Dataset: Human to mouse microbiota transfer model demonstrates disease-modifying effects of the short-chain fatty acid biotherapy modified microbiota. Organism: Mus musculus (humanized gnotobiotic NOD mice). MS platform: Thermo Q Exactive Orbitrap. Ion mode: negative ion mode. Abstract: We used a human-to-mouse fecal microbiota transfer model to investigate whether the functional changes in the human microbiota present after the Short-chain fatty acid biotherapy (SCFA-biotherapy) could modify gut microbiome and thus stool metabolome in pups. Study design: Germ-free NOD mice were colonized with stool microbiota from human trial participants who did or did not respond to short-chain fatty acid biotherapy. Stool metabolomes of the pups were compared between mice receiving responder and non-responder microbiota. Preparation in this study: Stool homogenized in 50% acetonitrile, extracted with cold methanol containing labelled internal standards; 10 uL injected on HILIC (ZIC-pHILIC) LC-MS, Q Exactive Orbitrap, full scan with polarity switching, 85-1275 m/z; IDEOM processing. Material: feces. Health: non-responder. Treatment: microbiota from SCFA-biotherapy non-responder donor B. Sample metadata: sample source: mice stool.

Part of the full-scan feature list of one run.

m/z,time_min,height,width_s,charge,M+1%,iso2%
158.082,10.71,4.8e5,25,-,-,-
243.113,10.71,4.3e5,14,-,-,-
144.066,10.71,3.9e5,6,-,-,-
168.066,10.71,3.6e5,4,-,-,-
365.135,10.72,1.4e6,21,-,-,-
297.062,10.72,1.2e6,15,-,-,-
377.156,10.72,6.6e5,28,-,-,-
130.051,10.72,6.4e5,28,-,-,-
197.056,10.72,4.5e5,20,-,-,-
371.062,10.72,3.4e5,11,-,-,-
274.093,10.74,2.4e6,38,-,-,-
206.014,10.74,1.8e6,5,-,-,-
215.083,10.74,1.4e6,16,-,-,-
239.023,10.74,5.9e5,18,-,-,-
184.098,10.74,5.8e5,21,-,-,-
467.139,10.74,5.4e5,8,-,-,-
142.543,10.74,5.0e5,23,-,-,-
157.062,10.74,4.9e5,34,-,-,-
282.252,10.74,4.5e5,35,-,-,-
94.030,10.74,3.8e5,10,-,-,-
219.175,10.74,2.7e5,13,-,-,-
432.060,10.75,9.4e5,14,-,-,-
579.145,10.75,8.4e5,15,-,-,-
298.105,10.75,5.3e5,34,-,-,-
123.045,10.75,4.8e5,16,-,-,-
328.102,10.75,3.9e5,6,-,-,-
273.110,10.75,3.6e5,29,-,-,-
85.029,10.75,3.3e5,40,-,-,-
229.029,10.77,2.1e6,19,-,-,-
220.083,10.77,7.2e5,28,-,-,-
206.102,10.77,6.6e5,14,-,-,-
258.061,10.77,6.3e5,25,-,-,-
448.161,10.77,5.9e5,5,-,-,-
289.141,10.77,5.6e5,22,-,-,-
206.125,10.77,5.2e5,14,-,-,-
283.068,10.77,5.0e5,8,-,-,-
217.035,10.77,5.0e5,18,-,-,-
259.118,10.77,4.7e5,11,-,-,-
215.103,10.77,4.4e5,18,-,-,-
111.020,10.79,2.2e6,15,-,-,-
